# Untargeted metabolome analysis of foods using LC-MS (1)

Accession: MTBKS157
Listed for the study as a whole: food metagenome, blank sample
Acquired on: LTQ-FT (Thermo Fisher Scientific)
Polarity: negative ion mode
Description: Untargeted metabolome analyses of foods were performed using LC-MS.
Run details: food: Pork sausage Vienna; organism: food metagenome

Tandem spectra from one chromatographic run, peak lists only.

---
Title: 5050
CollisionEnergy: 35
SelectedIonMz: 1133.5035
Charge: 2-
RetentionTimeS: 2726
peaks:
- [792.646, 127]
- [889.339, 381]
- [921.179, 147]
- [933.480, 322]
- [1016.353, 89]
- [1025.608, 133]
- [1034.604, 280]
- [1069.163, 95]
- [1102.638, 134]
- [1103.525, 81]
- [1111.394, 144]
- [1115.134, 448]
- [1200.375, 99]
- [1297.573, 1000]
- [1412.898, 79]
- [1466.794, 91]
- [1936.410, 469]
- [1999.825, 407]

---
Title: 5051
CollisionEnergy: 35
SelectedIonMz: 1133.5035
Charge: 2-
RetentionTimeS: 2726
peaks:
- [889.389, 996]
- [933.319, 299]
- [934.412, 244]
- [1030.983, 84]
- [1034.687, 136]
- [1094.000, 181]
- [1097.269, 136]
- [1103.380, 114]
- [1106.217, 88]
- [1111.653, 254]
- [1114.950, 288]
- [1115.633, 489]
- [1116.448, 202]
- [1200.710, 77]
- [1297.522, 1000]
- [1298.568, 630]
- [1315.374, 137]
- [1936.356, 201]

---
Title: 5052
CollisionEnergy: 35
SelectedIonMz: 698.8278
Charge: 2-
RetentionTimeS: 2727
peaks:
- [606.805, 30]
- [617.448, 25]
- [650.659, 57]
- [658.891, 42]
- [659.571, 40]
- [668.397, 102]
- [671.834, 49]
- [672.681, 321]
- [676.792, 44]
- [680.296, 25]
- [681.175, 1000]
- [681.933, 191]
- [689.906, 194]
- [690.574, 25]
- [755.547, 26]
- [1120.224, 20]

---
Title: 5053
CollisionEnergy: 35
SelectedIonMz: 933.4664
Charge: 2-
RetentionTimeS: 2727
peaks:
- [660.271, 266]
- [728.609, 166]
- [767.084, 172]
- [790.086, 206]
- [795.041, 169]
- [881.268, 133]
- [889.967, 475]
- [896.911, 475]
- [903.010, 1000]
- [912.001, 948]
- [914.916, 435]
- [916.182, 427]
- [919.172, 371]
- [1076.659, 135]
- [1337.035, 237]
- [1338.628, 212]
- [1479.774, 202]
- [1561.830, 138]

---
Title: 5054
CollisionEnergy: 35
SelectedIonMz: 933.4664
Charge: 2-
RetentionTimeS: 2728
peaks:
- [455.279, 39]
- [659.007, 73]
- [790.085, 44]
- [803.540, 55]
- [812.110, 69]
- [824.853, 96]
- [831.884, 37]
- [872.987, 229]
- [881.076, 69]
- [894.022, 96]
- [897.317, 194]
- [902.965, 354]
- [903.920, 85]
- [911.782, 61]
- [912.383, 1000]
- [915.661, 71]
- [916.567, 81]
- [919.013, 43]

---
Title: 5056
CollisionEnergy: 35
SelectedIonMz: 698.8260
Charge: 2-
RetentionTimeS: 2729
peaks:
- [632.380, 31]
- [650.444, 26]
- [659.329, 43]
- [663.531, 28]
- [668.192, 81]
- [672.279, 129]
- [672.961, 132]
- [677.142, 27]
- [681.164, 1000]
- [682.044, 98]
- [689.876, 145]
- [690.501, 23]

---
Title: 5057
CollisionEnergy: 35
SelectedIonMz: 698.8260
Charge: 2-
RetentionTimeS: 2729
peaks:
- [624.276, 32]
- [632.585, 27]
- [641.658, 46]
- [655.273, 27]
- [659.273, 40]
- [663.529, 33]
- [668.140, 80]
- [672.527, 285]
- [673.535, 45]
- [676.794, 33]
- [677.659, 23]
- [681.174, 1000]
- [682.010, 396]
- [690.031, 435]

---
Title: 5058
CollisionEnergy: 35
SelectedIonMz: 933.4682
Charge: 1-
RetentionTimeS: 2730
peaks:
- [464.526, 179]
- [526.647, 105]
- [551.348, 170]
- [658.899, 183]
- [690.091, 469]
- [718.769, 300]
- [738.137, 197]
- [773.063, 191]
- [782.121, 130]
- [824.360, 160]
- [882.757, 127]
- [883.382, 198]
- [888.952, 242]
- [890.125, 300]
- [903.187, 1000]
- [906.298, 123]
- [912.127, 344]
- [915.554, 259]

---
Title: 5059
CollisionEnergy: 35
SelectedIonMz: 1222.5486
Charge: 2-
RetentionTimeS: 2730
peaks:
- [675.409, 20]
- [1010.361, 33]
- [1074.490, 22]
- [1139.253, 40]
- [1161.811, 30]
- [1179.095, 23]
- [1192.001, 32]
- [1195.812, 193]
- [1196.684, 42]
- [1204.778, 1000]
- [1205.555, 39]
- [1672.727, 22]

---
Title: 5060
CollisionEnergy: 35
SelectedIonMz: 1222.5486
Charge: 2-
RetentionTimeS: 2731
peaks:
- [737.224, 21]
- [745.178, 30]
- [978.848, 21]
- [988.028, 51]
- [1116.757, 21]
- [1161.283, 37]
- [1182.867, 33]
- [1186.680, 203]
- [1191.769, 82]
- [1195.490, 191]
- [1204.532, 1000]
- [1473.897, 24]
- [1923.347, 32]
- [1955.752, 27]
- [1969.958, 34]

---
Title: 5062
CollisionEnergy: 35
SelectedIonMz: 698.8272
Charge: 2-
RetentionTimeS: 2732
peaks:
- [632.333, 25]
- [650.371, 41]
- [659.254, 39]
- [663.391, 27]
- [668.155, 86]
- [672.563, 299]
- [677.113, 23]
- [681.168, 1000]
- [682.062, 66]
- [689.933, 212]
- [991.624, 22]

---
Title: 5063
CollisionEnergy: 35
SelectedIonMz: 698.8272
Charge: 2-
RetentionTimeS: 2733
peaks:
- [632.679, 50]
- [641.588, 39]
- [650.929, 20]
- [659.564, 72]
- [660.368, 24]
- [668.193, 52]
- [672.339, 256]
- [673.193, 159]
- [675.448, 25]
- [677.444, 21]
- [681.168, 1000]
- [681.985, 302]
- [690.024, 526]

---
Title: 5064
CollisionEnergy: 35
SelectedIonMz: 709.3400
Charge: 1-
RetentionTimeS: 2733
peaks:
- [269.137, 61]
- [516.310, 25]
- [534.369, 49]
- [580.215, 21]
- [617.458, 32]
- [635.362, 207]
- [647.380, 88]
- [649.356, 75]
- [661.458, 51]
- [665.380, 547]
- [666.423, 28]
- [679.341, 1000]
- [687.035, 37]
- [687.690, 44]
- [691.428, 157]
- [699.063, 46]

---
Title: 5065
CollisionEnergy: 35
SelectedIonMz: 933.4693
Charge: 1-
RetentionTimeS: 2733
peaks:
- [323.245, 136]
- [781.708, 148]
- [789.720, 69]
- [819.635, 74]
- [834.685, 269]
- [841.102, 83]
- [880.799, 313]
- [887.166, 605]
- [889.644, 692]
- [894.856, 170]
- [901.208, 115]
- [902.524, 272]
- [903.742, 146]
- [910.372, 161]
- [911.259, 274]
- [912.093, 500]
- [915.514, 1000]
- [916.465, 754]

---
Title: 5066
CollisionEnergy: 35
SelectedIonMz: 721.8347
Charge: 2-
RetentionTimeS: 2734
peaks:
- [511.453, 32]
- [639.375, 38]
- [648.466, 27]
- [682.050, 46]
- [691.101, 54]
- [695.196, 105]
- [698.379, 21]
- [704.069, 1000]
- [704.978, 48]
- [713.023, 106]
- [844.827, 27]
- [879.398, 42]
- [896.798, 25]
- [897.674, 49]
- [1038.367, 22]

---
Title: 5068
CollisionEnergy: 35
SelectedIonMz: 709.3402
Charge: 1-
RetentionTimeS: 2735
peaks:
- [269.185, 41]
- [534.262, 31]
- [605.666, 20]
- [635.412, 227]
- [647.413, 86]
- [649.395, 42]
- [661.371, 29]
- [665.315, 683]
- [679.405, 1000]
- [687.058, 24]
- [690.557, 25]
- [691.503, 120]

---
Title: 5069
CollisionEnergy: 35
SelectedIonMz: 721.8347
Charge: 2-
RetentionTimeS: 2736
peaks:
- [484.355, 24]
- [511.178, 31]
- [565.321, 22]
- [639.448, 21]
- [648.914, 34]
- [673.372, 28]
- [682.138, 25]
- [690.980, 73]
- [695.008, 80]
- [699.877, 27]
- [702.965, 28]
- [704.117, 1000]
- [705.093, 51]
- [712.972, 98]
- [879.317, 27]
- [896.552, 25]
- [897.430, 43]

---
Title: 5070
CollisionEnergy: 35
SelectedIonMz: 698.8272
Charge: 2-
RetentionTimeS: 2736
peaks:
- [653.147, 21]
- [667.823, 21]
- [672.580, 291]
- [673.502, 30]
- [677.059, 37]
- [681.185, 1000]
- [681.974, 246]
- [690.069, 247]
- [1102.796, 27]

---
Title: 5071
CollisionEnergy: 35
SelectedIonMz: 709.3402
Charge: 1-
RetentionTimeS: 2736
peaks:
- [534.377, 36]
- [535.282, 26]
- [605.199, 21]
- [635.392, 197]
- [636.360, 87]
- [647.431, 53]
- [648.364, 52]
- [649.595, 43]
- [650.506, 29]
- [661.394, 49]
- [665.353, 592]
- [666.455, 246]
- [679.378, 1000]
- [680.477, 403]
- [691.306, 174]
- [692.315, 108]

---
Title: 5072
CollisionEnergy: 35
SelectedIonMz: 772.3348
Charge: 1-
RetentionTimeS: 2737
peaks:
- [465.323, 79]
- [500.386, 34]
- [580.390, 508]
- [736.267, 203]
- [745.399, 34]
- [754.402, 1000]
- [756.416, 23]
- [757.412, 21]

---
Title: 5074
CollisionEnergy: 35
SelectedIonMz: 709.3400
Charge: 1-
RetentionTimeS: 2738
peaks:
- [534.217, 44]
- [635.439, 223]
- [647.389, 62]
- [649.472, 61]
- [661.378, 50]
- [665.423, 630]
- [679.381, 1000]
- [691.387, 199]

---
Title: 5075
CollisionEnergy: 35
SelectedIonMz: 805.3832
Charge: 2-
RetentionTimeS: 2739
peaks:
- [672.406, 81]
- [673.065, 31]
- [675.327, 20]
- [681.296, 43]
- [730.954, 25]
- [765.697, 40]
- [774.379, 70]
- [778.491, 37]
- [786.662, 24]
- [787.641, 1000]
- [788.495, 36]
- [796.548, 65]
- [1345.508, 29]

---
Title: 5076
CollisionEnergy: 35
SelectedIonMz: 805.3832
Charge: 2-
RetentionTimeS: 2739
peaks:
- [672.497, 73]
- [681.578, 52]
- [765.634, 34]
- [774.646, 84]
- [778.662, 43]
- [787.672, 1000]
- [788.502, 142]
- [796.402, 126]

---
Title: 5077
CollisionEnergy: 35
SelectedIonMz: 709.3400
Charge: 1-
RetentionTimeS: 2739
peaks:
- [534.267, 43]
- [635.385, 248]
- [636.345, 94]
- [647.433, 64]
- [648.480, 32]
- [649.486, 45]
- [650.388, 21]
- [661.380, 45]
- [662.474, 26]
- [665.378, 614]
- [666.381, 200]
- [679.385, 1000]
- [680.392, 394]
- [691.335, 185]
- [692.366, 70]

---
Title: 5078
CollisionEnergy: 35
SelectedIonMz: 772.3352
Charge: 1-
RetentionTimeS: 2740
peaks:
- [465.340, 341]
- [483.558, 114]
- [499.394, 34]
- [500.374, 47]
- [580.251, 940]
- [695.398, 26]
- [709.602, 25]
- [725.900, 23]
- [728.682, 38]
- [736.328, 493]
- [754.331, 1000]
- [754.936, 34]
- [762.536, 30]
- [763.164, 34]

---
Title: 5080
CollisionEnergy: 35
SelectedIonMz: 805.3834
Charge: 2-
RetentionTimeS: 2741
peaks:
- [666.378, 21]
- [673.142, 23]
- [681.492, 30]
- [765.559, 36]
- [774.500, 64]
- [778.777, 37]
- [779.758, 30]
- [787.776, 1000]
- [796.585, 152]

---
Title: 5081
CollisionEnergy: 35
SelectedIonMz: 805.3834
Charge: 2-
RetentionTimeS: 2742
peaks:
- [672.507, 68]
- [681.552, 44]
- [690.395, 27]
- [765.524, 59]
- [774.376, 61]
- [779.069, 22]
- [787.612, 1000]
- [796.523, 48]

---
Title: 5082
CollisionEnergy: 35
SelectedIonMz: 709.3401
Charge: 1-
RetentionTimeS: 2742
peaks:
- [504.350, 20]
- [534.400, 42]
- [635.398, 194]
- [636.469, 94]
- [647.443, 65]
- [648.410, 33]
- [649.383, 34]
- [661.420, 31]
- [665.391, 568]
- [666.381, 212]
- [679.376, 1000]
- [680.435, 462]
- [691.365, 149]
- [692.431, 76]

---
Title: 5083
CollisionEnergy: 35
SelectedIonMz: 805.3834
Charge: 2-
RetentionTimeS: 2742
peaks:
- [632.670, 21]
- [672.730, 71]
- [673.413, 22]
- [681.649, 56]
- [690.731, 39]
- [765.760, 36]
- [774.745, 85]
- [778.833, 54]
- [779.746, 39]
- [787.680, 1000]
- [788.554, 410]
- [796.554, 450]
- [797.521, 26]

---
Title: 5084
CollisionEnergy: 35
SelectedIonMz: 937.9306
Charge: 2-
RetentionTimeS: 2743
peaks:
- [749.267, 64]
- [770.961, 168]
- [771.648, 46]
- [797.639, 116]
- [809.274, 24]
- [811.022, 28]
- [819.656, 1000]
- [820.540, 44]
- [827.776, 54]
- [828.500, 87]
- [837.229, 40]
- [898.167, 45]
- [904.956, 34]
- [906.972, 57]
- [907.657, 52]
- [916.262, 36]
- [920.111, 534]
- [920.862, 67]

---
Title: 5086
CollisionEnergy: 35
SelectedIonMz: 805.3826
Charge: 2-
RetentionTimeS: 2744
peaks:
- [601.940, 26]
- [672.390, 70]
- [672.991, 22]
- [681.497, 31]
- [730.723, 25]
- [765.487, 46]
- [774.479, 71]
- [778.628, 53]
- [787.585, 1000]
- [788.525, 26]
- [796.357, 35]

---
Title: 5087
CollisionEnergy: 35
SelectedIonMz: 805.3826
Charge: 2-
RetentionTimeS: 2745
peaks:
- [602.540, 22]
- [666.526, 39]
- [672.606, 155]
- [675.407, 54]
- [681.396, 43]
- [682.121, 28]
- [690.144, 26]
- [739.741, 29]
- [755.264, 33]
- [765.698, 71]
- [774.640, 158]
- [778.351, 35]
- [779.325, 86]
- [787.432, 864]
- [788.069, 1000]
- [789.136, 35]
- [796.522, 250]
- [1345.667, 35]

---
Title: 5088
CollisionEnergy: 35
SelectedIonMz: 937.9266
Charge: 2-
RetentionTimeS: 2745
peaks:
- [748.948, 36]
- [770.876, 190]
- [797.384, 160]
- [806.264, 28]
- [808.251, 53]
- [810.434, 24]
- [819.497, 1000]
- [820.290, 25]
- [828.237, 96]
- [897.835, 44]
- [907.034, 147]
- [915.836, 45]
- [919.918, 428]
- [920.601, 51]

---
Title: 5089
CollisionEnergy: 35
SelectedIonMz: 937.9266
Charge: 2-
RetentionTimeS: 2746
peaks:
- [749.043, 45]
- [770.906, 230]
- [771.601, 160]
- [782.478, 51]
- [797.622, 253]
- [804.721, 111]
- [810.555, 86]
- [819.405, 1000]
- [820.076, 892]
- [828.061, 124]
- [837.446, 52]
- [897.927, 50]
- [898.541, 88]
- [907.215, 142]
- [911.044, 74]
- [915.522, 51]
- [916.143, 106]
- [920.166, 980]

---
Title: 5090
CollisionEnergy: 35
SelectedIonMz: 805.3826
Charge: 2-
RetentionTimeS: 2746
peaks:
- [579.960, 31]
- [641.711, 22]
- [672.829, 80]
- [675.371, 25]
- [681.695, 37]
- [690.253, 21]
- [730.620, 26]
- [765.675, 44]
- [766.527, 29]
- [774.664, 57]
- [775.489, 41]
- [778.994, 69]
- [780.114, 37]
- [787.754, 1000]
- [788.583, 318]
- [789.424, 38]
- [796.626, 518]
- [1345.639, 26]

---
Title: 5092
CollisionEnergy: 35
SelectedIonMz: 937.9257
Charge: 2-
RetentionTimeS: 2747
peaks:
- [749.149, 35]
- [770.912, 196]
- [775.498, 36]
- [797.418, 229]
- [806.215, 36]
- [808.450, 137]
- [810.630, 62]
- [819.539, 1000]
- [828.330, 128]
- [836.839, 75]
- [893.445, 35]
- [897.868, 40]
- [898.718, 31]
- [906.869, 47]
- [907.553, 28]
- [915.926, 106]
- [919.902, 604]
- [920.629, 90]

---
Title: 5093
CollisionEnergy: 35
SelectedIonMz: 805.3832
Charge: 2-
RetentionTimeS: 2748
peaks:
- [672.646, 67]
- [675.558, 25]
- [681.344, 21]
- [765.669, 24]
- [774.983, 63]
- [778.822, 46]
- [779.536, 24]
- [787.676, 1000]
- [788.534, 384]
- [796.584, 397]

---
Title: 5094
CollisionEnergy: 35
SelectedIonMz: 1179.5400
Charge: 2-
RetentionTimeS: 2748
peaks:
- [1033.805, 22]
- [1074.695, 21]
- [1148.591, 22]
- [1152.397, 99]
- [1161.203, 1000]

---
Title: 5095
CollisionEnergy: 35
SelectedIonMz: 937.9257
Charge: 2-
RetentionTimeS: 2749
peaks:
- [749.210, 80]
- [770.978, 135]
- [788.514, 31]
- [797.447, 124]
- [798.067, 149]
- [809.330, 52]
- [810.629, 66]
- [819.679, 1000]
- [820.543, 78]
- [828.671, 112]
- [837.289, 51]
- [906.907, 51]
- [907.512, 120]
- [910.870, 39]
- [913.985, 36]
- [916.379, 34]
- [920.122, 658]
- [921.013, 34]

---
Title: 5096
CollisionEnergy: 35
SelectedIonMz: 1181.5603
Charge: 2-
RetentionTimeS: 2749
peaks:
- [701.347, 52]
- [996.893, 76]
- [1018.987, 127]
- [1027.391, 89]
- [1028.087, 56]
- [1115.137, 46]
- [1141.705, 251]
- [1148.830, 76]
- [1150.423, 81]
- [1151.171, 137]
- [1154.862, 76]
- [1157.517, 130]
- [1158.207, 61]
- [1163.397, 1000]
- [1164.110, 639]
- [1166.132, 73]
- [1215.882, 44]
- [1976.354, 48]

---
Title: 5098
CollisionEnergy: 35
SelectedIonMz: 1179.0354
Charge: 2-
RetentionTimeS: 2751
peaks:
- [936.177, 37]
- [1089.360, 40]
- [1098.823, 21]
- [1130.449, 20]
- [1139.410, 27]
- [1148.721, 51]
- [1152.267, 90]
- [1161.286, 1000]
- [1756.639, 43]

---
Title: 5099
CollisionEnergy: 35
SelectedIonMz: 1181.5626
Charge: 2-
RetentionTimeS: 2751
peaks:
- [925.456, 25]
- [996.618, 42]
- [1003.854, 31]
- [1018.916, 80]
- [1027.907, 36]
- [1111.669, 29]
- [1140.853, 24]
- [1141.892, 52]
- [1148.845, 51]
- [1150.513, 55]
- [1151.149, 67]
- [1154.417, 32]
- [1155.068, 38]
- [1157.699, 35]
- [1159.415, 51]
- [1160.209, 30]
- [1163.911, 1000]
- [1335.516, 27]

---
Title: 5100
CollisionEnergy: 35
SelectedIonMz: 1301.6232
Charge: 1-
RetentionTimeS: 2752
peaks:
- [833.167, 27]
- [869.432, 181]
- [896.486, 33]
- [913.385, 308]
- [931.395, 21]
- [1025.543, 25]
- [1108.672, 36]
- [1126.365, 23]
- [1135.543, 24]
- [1186.677, 24]
- [1239.394, 247]
- [1256.665, 47]
- [1257.585, 99]
- [1265.593, 40]
- [1283.463, 1000]
- [1284.369, 30]

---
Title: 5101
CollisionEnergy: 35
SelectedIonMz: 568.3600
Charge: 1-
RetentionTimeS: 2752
peaks:
- [496.361, 31]
- [500.935, 21]
- [508.452, 1000]
- [509.354, 36]
- [524.082, 22]
- [549.880, 29]
- [550.979, 36]
- [558.973, 51]

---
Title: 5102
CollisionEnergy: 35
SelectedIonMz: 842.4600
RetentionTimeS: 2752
peaks:
- [754.403, 287]
- [798.413, 1000]

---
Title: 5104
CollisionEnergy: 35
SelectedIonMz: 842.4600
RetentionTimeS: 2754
peaks:
- [754.470, 288]
- [798.548, 1000]

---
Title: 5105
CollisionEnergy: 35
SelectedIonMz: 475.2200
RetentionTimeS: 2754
peaks:
- [242.051, 327]
- [303.082, 269]
- [313.047, 306]
- [333.155, 242]
- [353.166, 360]
- [371.357, 203]
- [373.106, 624]
- [401.189, 232]
- [401.921, 227]
- [403.162, 247]
- [429.245, 250]
- [430.905, 592]
- [431.528, 400]
- [436.799, 202]
- [439.044, 1000]
- [455.104, 279]
- [457.458, 371]
- [458.069, 265]

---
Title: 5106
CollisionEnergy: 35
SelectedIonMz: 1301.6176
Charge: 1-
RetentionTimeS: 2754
peaks:
- [582.597, 40]
- [833.665, 73]
- [869.350, 122]
- [913.355, 203]
- [931.462, 25]
- [1131.001, 24]
- [1152.605, 33]
- [1239.635, 131]
- [1257.741, 44]
- [1264.768, 36]
- [1279.724, 56]
- [1283.447, 1000]
- [1285.664, 36]

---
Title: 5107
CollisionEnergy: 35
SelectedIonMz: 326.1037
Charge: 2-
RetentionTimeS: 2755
peaks:
- [108.014, 35]
- [163.080, 25]
- [189.130, 22]
- [190.170, 41]
- [201.144, 116]
- [202.035, 270]
- [216.099, 221]
- [282.027, 40]
- [296.292, 22]
- [298.206, 36]
- [308.314, 27]
- [310.122, 32]
- [311.122, 1000]
- [312.274, 37]

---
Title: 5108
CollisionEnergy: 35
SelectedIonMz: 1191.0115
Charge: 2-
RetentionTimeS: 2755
peaks:
- [890.327, 48]
- [986.455, 171]
- [987.390, 32]
- [1004.363, 129]
- [1005.411, 60]
- [1111.921, 54]
- [1142.526, 91]
- [1151.156, 378]
- [1160.271, 762]
- [1164.608, 51]
- [1169.272, 1000]
- [1172.851, 118]
- [1173.602, 160]
- [1280.108, 32]
- [1297.526, 288]
- [1298.653, 101]
- [1315.074, 51]
- [1332.460, 80]

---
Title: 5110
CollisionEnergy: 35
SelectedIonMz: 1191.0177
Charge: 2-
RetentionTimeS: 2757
peaks:
- [986.392, 227]
- [987.400, 90]
- [1004.411, 140]
- [1005.390, 93]
- [1048.422, 74]
- [1102.699, 89]
- [1111.405, 125]
- [1133.673, 66]
- [1142.193, 109]
- [1151.233, 553]
- [1160.234, 1000]
- [1161.032, 56]
- [1164.455, 94]
- [1169.245, 892]
- [1172.977, 303]
- [1173.771, 118]
- [1297.589, 345]
- [1298.620, 83]

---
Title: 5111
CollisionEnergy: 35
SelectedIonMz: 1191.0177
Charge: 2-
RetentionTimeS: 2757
peaks:
- [889.312, 71]
- [986.313, 287]
- [1004.382, 126]
- [1101.388, 33]
- [1111.572, 127]
- [1119.944, 33]
- [1124.553, 47]
- [1129.265, 67]
- [1133.463, 160]
- [1141.988, 69]
- [1151.083, 582]
- [1160.012, 1000]
- [1168.986, 832]
- [1172.770, 224]
- [1297.462, 384]
- [1314.079, 38]
- [1315.037, 64]
- [1909.753, 100]

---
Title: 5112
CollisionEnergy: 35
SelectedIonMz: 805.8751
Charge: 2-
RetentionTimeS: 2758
peaks:
- [739.485, 35]
- [765.883, 72]
- [774.888, 73]
- [778.761, 75]
- [779.375, 80]
- [787.839, 1000]
- [788.536, 314]
- [796.524, 102]
- [797.173, 87]

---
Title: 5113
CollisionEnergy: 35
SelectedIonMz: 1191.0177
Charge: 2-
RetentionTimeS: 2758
peaks:
- [986.464, 182]
- [987.449, 80]
- [1004.389, 135]
- [1005.419, 57]
- [1048.318, 44]
- [1111.773, 85]
- [1133.919, 83]
- [1142.282, 78]
- [1150.895, 145]
- [1151.667, 442]
- [1160.390, 1000]
- [1161.094, 184]
- [1169.344, 906]
- [1170.182, 132]
- [1173.184, 209]
- [1174.082, 144]
- [1297.563, 292]
- [1298.518, 190]

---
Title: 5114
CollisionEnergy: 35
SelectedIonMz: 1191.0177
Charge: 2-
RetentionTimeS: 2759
peaks:
- [986.376, 130]
- [987.375, 114]
- [1004.489, 96]
- [1005.446, 66]
- [1112.150, 94]
- [1134.133, 84]
- [1142.754, 92]
- [1151.705, 392]
- [1152.556, 131]
- [1160.738, 1000]
- [1161.623, 147]
- [1169.528, 516]
- [1170.147, 388]
- [1173.721, 339]
- [1174.482, 66]
- [1297.488, 187]
- [1298.616, 284]
- [1299.547, 105]

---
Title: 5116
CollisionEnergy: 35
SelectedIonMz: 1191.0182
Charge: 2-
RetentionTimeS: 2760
peaks:
- [986.422, 207]
- [987.442, 80]
- [1004.432, 140]
- [1005.526, 70]
- [1102.466, 106]
- [1111.457, 75]
- [1112.121, 54]
- [1133.531, 56]
- [1134.141, 60]
- [1142.272, 135]
- [1151.282, 603]
- [1160.248, 1000]
- [1164.405, 64]
- [1169.198, 931]
- [1172.941, 257]
- [1173.705, 131]
- [1297.513, 326]
- [1298.467, 110]

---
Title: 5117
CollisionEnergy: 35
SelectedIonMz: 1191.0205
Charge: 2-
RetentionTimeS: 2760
peaks:
- [889.529, 62]
- [986.402, 300]
- [1004.430, 241]
- [1082.972, 79]
- [1102.390, 85]
- [1111.548, 173]
- [1120.361, 83]
- [1133.485, 61]
- [1138.069, 91]
- [1141.974, 94]
- [1151.079, 660]
- [1159.959, 973]
- [1160.791, 68]
- [1163.887, 65]
- [1169.010, 1000]
- [1172.960, 283]
- [1297.580, 669]
- [1947.850, 257]

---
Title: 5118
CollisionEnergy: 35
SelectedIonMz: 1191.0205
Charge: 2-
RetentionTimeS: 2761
peaks:
- [986.421, 158]
- [987.430, 89]
- [1004.347, 169]
- [1005.451, 77]
- [1048.362, 53]
- [1111.696, 86]
- [1133.827, 77]
- [1142.103, 109]
- [1151.312, 478]
- [1152.105, 139]
- [1160.295, 1000]
- [1161.038, 161]
- [1164.236, 58]
- [1169.386, 906]
- [1173.229, 330]
- [1174.188, 66]
- [1297.533, 333]
- [1298.610, 161]

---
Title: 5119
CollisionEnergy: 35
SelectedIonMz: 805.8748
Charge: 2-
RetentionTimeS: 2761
peaks:
- [769.508, 21]
- [775.210, 57]
- [779.018, 157]
- [779.884, 40]
- [787.998, 1000]
- [796.821, 95]

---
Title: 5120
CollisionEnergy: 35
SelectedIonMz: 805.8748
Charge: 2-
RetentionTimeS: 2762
peaks:
- [766.313, 44]
- [775.101, 51]
- [779.194, 118]
- [779.983, 51]
- [788.208, 1000]
- [788.972, 122]
- [797.015, 140]

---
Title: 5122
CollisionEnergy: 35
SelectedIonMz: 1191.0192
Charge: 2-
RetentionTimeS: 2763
peaks:
- [986.382, 170]
- [987.369, 93]
- [1004.372, 157]
- [1102.761, 67]
- [1111.829, 105]
- [1133.790, 86]
- [1142.536, 144]
- [1151.315, 498]
- [1152.149, 151]
- [1159.928, 426]
- [1160.622, 713]
- [1169.314, 1000]
- [1170.195, 113]
- [1173.313, 334]
- [1174.115, 82]
- [1297.493, 378]
- [1298.508, 227]
- [1928.927, 247]

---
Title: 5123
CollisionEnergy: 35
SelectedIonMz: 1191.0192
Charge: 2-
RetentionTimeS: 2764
peaks:
- [986.391, 177]
- [987.476, 51]
- [1004.417, 139]
- [1048.410, 60]
- [1102.590, 43]
- [1111.558, 50]
- [1133.412, 60]
- [1141.882, 125]
- [1142.631, 28]
- [1151.092, 498]
- [1160.007, 1000]
- [1163.919, 36]
- [1164.816, 29]
- [1169.028, 693]
- [1173.098, 239]
- [1297.571, 427]
- [1314.683, 27]
- [1332.606, 71]

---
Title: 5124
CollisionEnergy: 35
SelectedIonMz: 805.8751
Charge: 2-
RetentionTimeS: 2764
peaks:
- [666.988, 30]
- [690.220, 22]
- [757.068, 25]
- [766.021, 37]
- [770.187, 22]
- [774.977, 39]
- [779.173, 133]
- [780.016, 31]
- [787.991, 1000]
- [796.989, 37]

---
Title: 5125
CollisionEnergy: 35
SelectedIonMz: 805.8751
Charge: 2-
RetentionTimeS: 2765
peaks:
- [672.780, 34]
- [766.079, 22]
- [774.960, 28]
- [779.090, 112]
- [779.836, 31]
- [788.290, 1000]
- [796.995, 242]

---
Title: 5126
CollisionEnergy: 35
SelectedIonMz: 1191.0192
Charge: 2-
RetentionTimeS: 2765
peaks:
- [986.405, 108]
- [987.446, 89]
- [1004.423, 108]
- [1005.432, 77]
- [1112.150, 109]
- [1142.631, 99]
- [1143.441, 73]
- [1151.763, 508]
- [1152.579, 73]
- [1160.697, 1000]
- [1161.629, 130]
- [1169.457, 633]
- [1170.202, 459]
- [1173.684, 287]
- [1174.532, 73]
- [1297.526, 230]
- [1298.521, 199]
- [1299.505, 95]

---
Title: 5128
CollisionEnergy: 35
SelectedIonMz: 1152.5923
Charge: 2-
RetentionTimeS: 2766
peaks:
- [582.462, 84]
- [980.959, 103]
- [1020.855, 78]
- [1029.345, 66]
- [1065.884, 81]
- [1067.524, 94]
- [1112.833, 240]
- [1113.674, 71]
- [1121.921, 1000]
- [1125.962, 157]
- [1130.903, 200]
- [1134.465, 733]
- [1135.139, 903]
- [1135.775, 273]
- [1239.519, 95]
- [1686.931, 60]
- [1948.071, 52]
- [1966.113, 707]

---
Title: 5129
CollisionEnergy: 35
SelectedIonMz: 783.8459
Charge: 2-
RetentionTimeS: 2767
peaks:
- [306.099, 85]
- [411.188, 30]
- [671.005, 55]
- [673.715, 27]
- [702.139, 1000]
- [711.024, 759]
- [765.827, 209]
- [766.504, 114]
- [774.876, 232]
- [775.605, 33]
- [912.448, 40]
- [992.512, 55]
- [993.572, 39]
- [1422.689, 37]

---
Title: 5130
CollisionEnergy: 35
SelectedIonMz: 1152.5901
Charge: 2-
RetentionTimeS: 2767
peaks:
- [582.433, 25]
- [821.178, 22]
- [980.748, 50]
- [989.673, 90]
- [1065.268, 30]
- [1067.362, 29]
- [1070.672, 27]
- [1079.617, 31]
- [1112.790, 100]
- [1121.624, 362]
- [1125.977, 68]
- [1130.608, 95]
- [1134.735, 1000]
- [1135.605, 24]
- [1239.286, 37]
- [1319.775, 28]
- [1558.614, 21]
- [1686.824, 29]

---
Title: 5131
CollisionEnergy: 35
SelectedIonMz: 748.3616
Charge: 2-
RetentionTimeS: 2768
peaks:
- [672.605, 67]
- [673.520, 22]
- [708.423, 27]
- [717.316, 30]
- [730.516, 1000]
- [739.450, 42]

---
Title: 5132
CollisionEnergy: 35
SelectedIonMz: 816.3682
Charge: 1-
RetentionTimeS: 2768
peaks:
- [363.183, 40]
- [381.339, 41]
- [407.190, 30]
- [421.265, 38]
- [504.393, 268]
- [561.370, 47]
- [607.429, 62]
- [652.245, 42]
- [658.471, 418]
- [659.435, 42]
- [670.159, 35]
- [715.479, 71]
- [772.407, 1000]
- [773.132, 64]
- [785.764, 36]
- [790.504, 31]
- [797.492, 35]
- [798.349, 90]

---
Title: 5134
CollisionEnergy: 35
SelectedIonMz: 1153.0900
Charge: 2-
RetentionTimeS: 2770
peaks:
- [454.484, 26]
- [582.469, 68]
- [964.895, 32]
- [980.626, 37]
- [989.729, 34]
- [1029.286, 49]
- [1065.547, 24]
- [1067.670, 67]
- [1113.015, 180]
- [1121.846, 821]
- [1125.882, 43]
- [1126.636, 25]
- [1130.851, 226]
- [1134.569, 315]
- [1135.210, 1000]
- [1237.697, 34]
- [1239.562, 41]
- [1686.704, 52]

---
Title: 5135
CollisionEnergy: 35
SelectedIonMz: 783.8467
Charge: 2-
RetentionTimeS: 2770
peaks:
- [305.966, 24]
- [411.188, 25]
- [509.967, 23]
- [673.378, 32]
- [701.881, 800]
- [702.483, 308]
- [711.022, 1000]
- [765.829, 233]
- [766.459, 89]
- [774.765, 164]
- [775.484, 26]
- [912.645, 37]
- [992.414, 111]
- [993.663, 31]

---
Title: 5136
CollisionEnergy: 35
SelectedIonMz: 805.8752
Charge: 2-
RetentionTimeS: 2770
peaks:
- [766.307, 36]
- [774.977, 56]
- [775.678, 34]
- [779.205, 164]
- [780.045, 66]
- [788.175, 1000]
- [788.989, 107]
- [796.895, 143]
- [797.567, 33]

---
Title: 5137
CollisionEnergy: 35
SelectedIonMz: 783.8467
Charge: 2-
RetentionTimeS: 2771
peaks:
- [411.306, 33]
- [496.050, 25]
- [651.879, 25]
- [693.671, 28]
- [702.153, 1000]
- [702.893, 65]
- [711.102, 710]
- [712.056, 75]
- [766.060, 268]
- [766.815, 47]
- [774.924, 385]
- [775.547, 104]
- [992.472, 90]
- [993.495, 36]
